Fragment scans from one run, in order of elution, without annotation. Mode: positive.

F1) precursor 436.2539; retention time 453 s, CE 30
[149.024,100]; [170.086,30]; [185.200,30]; [191.893,28]; [280.864,28]; [401.373,32]

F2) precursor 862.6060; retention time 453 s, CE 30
[115.443,4]; [124.375,4]; [146.981,5]; [157.599,4]; [184.073,100]; [262.947,5]

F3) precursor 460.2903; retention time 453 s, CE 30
[88.112,89]; [159.065,100]; [209.251,48]; [210.948,48]; [224.758,56]; [383.315,63]

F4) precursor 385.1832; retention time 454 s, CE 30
[51.166,84]; [78.771,83]; [88.112,100]; [161.595,99]; [219.728,95]

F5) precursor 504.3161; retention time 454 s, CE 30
[63.069,45]; [88.112,100]; [123.958,48]; [133.947,46]; [226.224,45]; [422.013,45]; [452.319,46]; [469.754,48]; [482.474,49]; [494.744,47]

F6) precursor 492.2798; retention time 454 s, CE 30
[88.112,71]; [101.060,65]; [102.128,100]; [175.826,53]; [268.946,54]; [271.859,57]

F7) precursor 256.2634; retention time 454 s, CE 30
[50.840,16]; [53.529,15]; [99.322,20]; [117.281,16]; [256.262,100]

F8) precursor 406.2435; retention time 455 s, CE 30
[56.590,100]; [60.955,65]; [122.410,72]; [153.029,78]; [199.363,67]; [225.516,66]; [353.322,65]

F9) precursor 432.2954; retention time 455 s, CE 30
[52.481,38]; [59.848,35]; [62.211,36]; [79.496,38]; [88.112,100]; [92.837,38]

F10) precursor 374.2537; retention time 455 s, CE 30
[50.477,37]; [79.582,39]; [88.112,100]; [96.291,36]

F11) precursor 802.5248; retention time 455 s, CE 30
[86.096,7]; [146.982,14]; [184.073,100]; [618.456,7]; [619.463,14]; [743.455,4]; [802.530,4]

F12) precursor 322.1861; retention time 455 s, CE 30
[51.810,79]; [107.823,93]; [128.629,82]; [137.469,82]; [252.525,100]

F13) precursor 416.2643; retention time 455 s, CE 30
[81.037,47]; [88.112,100]; [157.199,54]; [346.660,57]

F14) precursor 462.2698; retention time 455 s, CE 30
[66.994,91]; [84.111,80]; [102.127,84]; [110.111,90]; [322.306,86]; [411.166,100]

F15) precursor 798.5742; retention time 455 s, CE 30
[184.073,100]

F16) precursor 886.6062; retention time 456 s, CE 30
[184.073,100]

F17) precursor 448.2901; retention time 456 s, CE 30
[57.896,30]; [88.112,100]; [135.955,39]; [155.950,33]; [157.977,31]

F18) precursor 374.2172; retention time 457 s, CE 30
[88.112,100]; [135.135,74]; [143.331,71]; [165.760,65]

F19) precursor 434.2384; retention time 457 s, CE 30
[56.884,70]; [88.112,85]; [109.660,76]; [175.628,90]; [343.195,100]; [414.080,84]

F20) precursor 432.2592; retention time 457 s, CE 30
[52.142,70]; [63.640,71]; [71.214,71]; [88.111,100]; [189.414,77]; [190.683,87]; [207.220,78]; [313.888,74]

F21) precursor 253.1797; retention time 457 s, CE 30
[50.729,100]; [58.826,87]; [80.659,92]; [87.320,84]; [93.511,85]; [93.618,95]; [192.278,92]; [197.439,100]

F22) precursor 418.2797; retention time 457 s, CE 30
[88.112,100]; [123.080,77]; [160.091,61]; [216.212,65]; [340.852,68]

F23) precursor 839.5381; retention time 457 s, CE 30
[146.982,30]; [184.073,100]; [185.077,9]; [634.496,4]; [655.473,10]; [656.472,39]; [667.466,14]; [668.478,6]; [780.467,8]

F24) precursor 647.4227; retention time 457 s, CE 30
[91.053,19]; [93.070,31]; [169.795,17]; [363.293,20]; [441.297,17]; [647.422,100]

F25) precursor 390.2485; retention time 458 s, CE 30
[71.085,14]; [114.974,15]; [149.024,100]; [167.033,23]; [340.065,13]

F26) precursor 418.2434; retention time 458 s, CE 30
[58.469,96]; [69.268,98]; [79.268,84]; [80.424,78]; [84.004,100]; [88.112,91]; [97.485,77]; [164.805,94]; [307.511,79]

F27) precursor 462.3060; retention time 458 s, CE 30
[102.128,100]; [183.144,83]; [424.394,81]; [455.498,67]

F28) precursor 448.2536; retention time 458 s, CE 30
[77.230,46]; [77.848,41]; [88.112,100]; [398.534,44]

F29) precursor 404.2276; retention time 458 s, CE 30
[51.976,96]; [59.019,100]; [74.925,82]; [88.112,94]; [102.920,84]; [174.948,85]

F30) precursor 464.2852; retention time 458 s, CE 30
[52.736,81]; [62.876,75]; [94.565,100]

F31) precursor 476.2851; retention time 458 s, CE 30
[51.947,81]; [62.958,92]; [335.019,96]; [450.025,100]

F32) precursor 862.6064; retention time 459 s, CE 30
[94.612,18]; [129.430,17]; [147.529,18]; [154.105,17]; [184.073,100]; [221.540,19]; [502.941,19]

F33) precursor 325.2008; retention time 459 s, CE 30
[69.020,83]; [71.150,80]; [123.080,100]; [123.291,98]; [136.816,86]; [169.085,87]

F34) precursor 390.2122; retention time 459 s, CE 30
[54.057,17]; [66.067,22]; [149.023,100]; [256.242,19]; [358.042,19]

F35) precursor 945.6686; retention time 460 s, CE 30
[184.073,100]; [184.093,6]; [300.017,5]; [301.014,11]; [524.310,9]; [526.332,10]; [527.335,5]; [828.565,5]

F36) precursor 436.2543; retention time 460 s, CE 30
[54.591,60]; [55.858,64]; [79.908,63]; [82.381,57]; [149.024,100]; [277.527,55]; [321.818,53]

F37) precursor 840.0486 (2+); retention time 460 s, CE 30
[184.073,100]; [185.078,8]; [524.314,7]; [526.329,8]; [656.476,16]; [667.470,21]; [668.479,8]; [780.468,8]; [791.464,8]; [850.534,9]

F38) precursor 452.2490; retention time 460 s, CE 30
[56.315,72]; [56.870,85]; [66.446,100]; [99.573,88]; [155.557,84]; [168.429,82]; [174.072,92]; [221.782,78]; [356.824,83]

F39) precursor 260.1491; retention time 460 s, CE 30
[58.826,81]; [60.663,80]; [105.887,77]; [124.275,100]

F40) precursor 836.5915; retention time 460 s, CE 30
[184.073,100]

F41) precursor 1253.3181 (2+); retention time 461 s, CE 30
[184.073,100]; [524.312,13]; [526.328,11]; [667.467,36]; [668.475,16]; [791.460,12]; [792.473,6]; [828.543,9]; [850.535,17]; [851.531,10]

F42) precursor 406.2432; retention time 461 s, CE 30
[54.266,94]; [63.478,95]; [67.206,94]; [91.772,88]; [109.988,100]; [148.574,92]; [156.383,92]; [183.898,96]; [208.112,95]

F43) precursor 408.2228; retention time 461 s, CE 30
[101.059,82]; [107.960,74]; [268.237,87]; [341.042,100]; [342.082,97]

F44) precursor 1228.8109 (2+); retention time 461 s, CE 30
[184.073,100]; [337.969,8]; [524.314,13]; [667.468,25]; [668.478,16]; [791.468,10]; [828.556,9]; [974.922,7]; [2034.697,8]; [2197.210,9]

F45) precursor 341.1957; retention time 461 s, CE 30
[51.303,100]; [112.961,97]; [333.887,92]

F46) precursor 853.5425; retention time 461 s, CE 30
[146.982,7]; [184.052,5]; [184.073,100]; [185.077,11]; [669.477,6]; [670.475,13]

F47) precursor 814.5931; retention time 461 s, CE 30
[86.096,6]; [146.982,5]; [170.057,10]; [184.073,100]; [185.078,5]; [361.274,8]; [617.448,6]; [645.491,9]; [814.599,5]

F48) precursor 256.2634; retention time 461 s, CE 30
[105.545,21]; [111.043,26]; [154.758,19]; [219.516,17]; [256.263,100]

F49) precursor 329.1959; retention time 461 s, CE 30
[181.516,94]; [268.396,90]; [284.873,100]

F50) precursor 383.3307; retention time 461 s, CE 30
[111.564,26]; [125.627,26]; [154.007,25]; [383.330,100]

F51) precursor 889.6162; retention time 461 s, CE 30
[168.861,14]; [184.074,100]; [185.078,15]; [266.902,13]

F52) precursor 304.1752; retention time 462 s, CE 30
[86.744,97]; [93.292,83]; [121.942,100]; [179.366,96]; [228.264,89]; [261.423,98]; [273.657,91]

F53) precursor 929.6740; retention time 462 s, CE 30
[121.041,47]; [184.074,100]; [276.718,49]; [569.299,52]

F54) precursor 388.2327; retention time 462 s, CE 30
[88.112,100]; [88.981,47]; [273.005,57]; [306.773,56]

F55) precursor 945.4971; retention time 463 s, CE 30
[125.000,6]; [184.073,100]; [300.015,11]; [301.012,8]; [524.315,9]; [526.329,9]

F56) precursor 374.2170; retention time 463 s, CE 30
[55.135,73]; [88.112,100]; [165.337,70]; [171.144,69]; [174.751,66]

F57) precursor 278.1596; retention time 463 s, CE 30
[51.274,26]; [51.789,29]; [59.559,25]; [65.464,22]; [67.498,27]; [100.490,23]; [115.075,39]; [149.024,100]

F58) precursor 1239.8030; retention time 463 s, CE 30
[130.980,21]; [146.982,48]; [331.208,18]; [617.454,36]; [664.926,18]; [667.469,100]; [668.473,24]; [791.465,24]; [850.545,30]

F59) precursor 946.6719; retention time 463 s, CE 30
[184.073,100]; [185.077,10]; [302.009,17]; [524.316,11]; [526.332,8]

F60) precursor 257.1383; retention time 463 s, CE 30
[98.429,90]; [115.471,84]; [148.139,100]

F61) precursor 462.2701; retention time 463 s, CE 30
[102.127,100]; [192.218,63]; [198.099,72]; [301.964,65]; [457.232,63]

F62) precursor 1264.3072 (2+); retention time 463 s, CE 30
[184.074,9]; [348.096,8]; [505.481,8]; [667.468,100]; [668.474,45]; [791.461,48]; [792.466,20]; [850.534,71]; [851.544,21]; [1635.421,9]

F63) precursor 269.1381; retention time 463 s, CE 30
[57.159,95]; [65.326,87]; [72.302,88]; [166.214,100]

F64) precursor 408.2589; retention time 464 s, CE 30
[57.893,85]; [62.045,81]; [101.060,100]; [161.840,81]; [237.111,96]; [308.685,84]; [343.242,95]

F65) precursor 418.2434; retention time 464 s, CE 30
[88.112,100]; [100.461,70]; [102.128,67]; [129.488,65]; [136.524,87]; [188.541,70]; [201.406,71]; [245.571,77]; [360.543,69]

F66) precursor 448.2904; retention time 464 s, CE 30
[56.027,32]; [88.112,100]; [90.932,29]; [378.114,30]

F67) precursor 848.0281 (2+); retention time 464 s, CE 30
[184.073,100]; [392.699,11]; [642.147,11]

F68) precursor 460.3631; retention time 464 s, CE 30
[88.112,63]; [119.086,45]; [159.065,100]

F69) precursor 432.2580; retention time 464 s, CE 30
[64.407,40]; [67.617,37]; [88.112,100]; [117.421,38]; [129.378,44]; [133.443,38]

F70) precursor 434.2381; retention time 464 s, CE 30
[88.112,100]; [100.040,67]; [169.088,69]; [242.955,70]

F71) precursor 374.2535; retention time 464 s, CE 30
[88.112,100]; [108.584,86]; [169.086,98]; [185.858,90]

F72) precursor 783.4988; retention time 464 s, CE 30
[131.118,49]; [162.814,40]; [184.074,100]; [558.990,40]; [597.482,49]; [619.296,42]; [642.519,42]; [733.116,41]

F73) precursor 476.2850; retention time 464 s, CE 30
[53.086,100]; [54.370,62]; [84.765,74]; [96.473,74]; [100.899,70]; [112.771,68]; [113.022,68]; [142.525,78]; [225.359,77]; [262.560,79]

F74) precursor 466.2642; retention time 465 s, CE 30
[101.252,83]; [134.696,100]; [177.514,87]

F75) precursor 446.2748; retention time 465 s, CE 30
[88.112,100]; [102.128,44]; [123.080,32]; [298.176,32]

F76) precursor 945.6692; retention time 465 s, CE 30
[153.458,16]; [184.073,100]; [201.797,13]; [262.569,15]

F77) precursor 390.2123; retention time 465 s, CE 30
[88.112,21]; [104.003,11]; [139.152,11]; [149.023,100]; [167.034,16]; [228.967,13]

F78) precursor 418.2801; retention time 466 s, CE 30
[73.577,62]; [82.499,55]; [88.112,100]; [208.494,54]

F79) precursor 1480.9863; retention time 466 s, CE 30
[184.073,100]; [185.076,11]; [257.294,9]; [371.936,10]; [375.845,10]; [502.210,8]

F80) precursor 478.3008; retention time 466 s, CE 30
[88.112,100]; [104.058,23]; [188.170,22]; [302.271,19]; [468.516,22]

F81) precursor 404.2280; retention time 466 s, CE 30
[88.112,100]; [90.849,39]; [164.281,36]; [169.357,33]; [208.068,42]

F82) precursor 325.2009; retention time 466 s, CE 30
[63.278,55]; [95.924,50]; [95.932,54]; [104.778,48]; [121.101,100]; [149.620,49]; [200.437,56]; [289.647,57]

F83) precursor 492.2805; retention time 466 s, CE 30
[83.491,66]; [88.112,100]; [102.127,85]; [127.246,69]; [140.597,68]

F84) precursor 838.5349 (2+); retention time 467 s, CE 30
[184.073,100]; [185.076,7]; [192.512,4]; [290.156,5]; [643.479,4]; [655.467,21]; [741.739,4]

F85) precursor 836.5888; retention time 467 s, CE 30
[184.073,100]; [653.511,4]

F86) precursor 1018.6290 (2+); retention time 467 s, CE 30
[166.159,49]; [216.123,30]; [285.182,22]; [298.202,13]; [999.142,30]; [999.644,62]; [1000.140,100]; [1000.627,47]; [1833.129,14]; [1834.146,18]

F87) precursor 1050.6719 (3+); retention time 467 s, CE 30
[216.122,26]; [284.187,8]; [285.182,12]; [298.198,7]; [568.366,9]; [768.465,8]; [817.526,7]; [1050.677,100]; [1425.917,9]; [1426.923,7]

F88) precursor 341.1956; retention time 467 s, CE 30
[50.770,77]; [70.481,87]; [105.113,76]; [116.491,84]; [237.221,84]; [277.376,100]

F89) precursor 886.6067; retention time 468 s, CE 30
[184.073,100]; [674.556,4]; [828.560,5]

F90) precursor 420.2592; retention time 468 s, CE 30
[70.041,93]; [117.213,100]; [138.803,96]

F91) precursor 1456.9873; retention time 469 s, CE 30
[154.358,6]; [184.073,100]; [210.834,6]; [230.660,6]; [350.569,7]; [996.044,6]

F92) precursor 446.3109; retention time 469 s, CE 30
[57.983,28]; [59.060,44]; [88.112,100]; [186.055,29]; [264.909,28]

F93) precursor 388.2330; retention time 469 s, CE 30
[57.969,18]; [88.112,100]; [139.016,19]; [220.126,22]

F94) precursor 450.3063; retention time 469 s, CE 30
[60.081,58]; [88.112,100]; [159.911,48]; [204.909,48]; [247.251,55]

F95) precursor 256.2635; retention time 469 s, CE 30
[72.898,17]; [111.044,20]; [179.193,16]; [194.010,18]; [256.264,100]

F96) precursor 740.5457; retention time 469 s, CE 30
[88.112,19]; [184.073,100]

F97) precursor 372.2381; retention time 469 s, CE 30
[53.987,34]; [88.112,100]; [101.141,27]; [143.013,32]; [147.067,32]; [191.113,28]

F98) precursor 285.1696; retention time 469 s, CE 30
[171.885,100]

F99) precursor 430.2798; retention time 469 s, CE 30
[88.112,100]; [90.859,37]; [304.321,48]; [307.162,43]

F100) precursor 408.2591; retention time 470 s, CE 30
[97.065,98]; [122.899,100]; [125.059,87]; [220.197,80]

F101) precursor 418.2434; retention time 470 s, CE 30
[54.336,79]; [88.112,100]; [116.543,88]; [129.666,95]; [259.085,87]

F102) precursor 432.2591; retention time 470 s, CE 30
[54.956,23]; [63.952,24]; [88.112,100]; [119.087,29]

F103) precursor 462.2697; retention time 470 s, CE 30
[99.044,75]; [102.127,100]; [121.060,43]; [434.424,50]

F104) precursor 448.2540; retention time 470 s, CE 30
[65.756,21]; [76.020,22]; [88.112,100]; [113.059,24]

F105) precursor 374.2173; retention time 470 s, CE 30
[74.096,54]; [88.112,100]; [106.577,58]; [190.095,57]

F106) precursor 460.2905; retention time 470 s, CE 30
[58.019,40]; [87.946,47]; [88.112,88]; [119.086,65]; [135.080,48]; [159.065,100]; [297.101,48]; [383.315,89]; [454.143,53]

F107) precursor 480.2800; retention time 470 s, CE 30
[71.954,85]; [124.077,100]; [287.783,90]

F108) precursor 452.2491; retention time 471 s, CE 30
[89.060,89]; [96.042,92]; [117.971,88]; [239.149,100]; [385.026,88]

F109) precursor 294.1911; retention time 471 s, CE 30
[71.942,85]; [124.005,88]; [152.616,100]; [159.550,97]

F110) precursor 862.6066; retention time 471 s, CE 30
[184.073,100]

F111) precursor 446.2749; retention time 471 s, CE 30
[88.112,100]; [97.064,53]; [125.873,42]; [136.104,43]; [226.274,37]

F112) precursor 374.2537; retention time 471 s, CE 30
[74.097,44]; [88.112,100]; [178.186,34]; [206.178,35]; [339.965,42]

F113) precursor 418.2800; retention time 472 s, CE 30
[88.112,100]; [136.098,58]; [289.080,68]; [332.903,77]; [356.306,62]; [362.861,59]

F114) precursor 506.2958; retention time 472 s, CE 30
[88.112,100]; [99.043,84]; [251.952,65]; [280.127,57]

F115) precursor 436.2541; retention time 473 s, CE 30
[59.011,22]; [69.002,21]; [149.023,100]; [167.034,27]

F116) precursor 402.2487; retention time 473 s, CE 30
[57.747,28]; [71.132,33]; [77.627,29]; [88.112,100]; [94.815,29]; [102.128,36]; [106.171,31]; [146.708,35]

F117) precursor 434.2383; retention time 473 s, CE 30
[52.687,67]; [59.235,65]; [88.112,66]; [97.064,100]; [341.856,78]

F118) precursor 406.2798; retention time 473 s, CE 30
[119.918,90]; [163.066,100]; [165.895,92]; [178.848,91]

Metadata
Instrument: Thermo Orbitrap ID-X Tribrid
Run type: pooled QC
Method: positive mode lipidomics, C18
Run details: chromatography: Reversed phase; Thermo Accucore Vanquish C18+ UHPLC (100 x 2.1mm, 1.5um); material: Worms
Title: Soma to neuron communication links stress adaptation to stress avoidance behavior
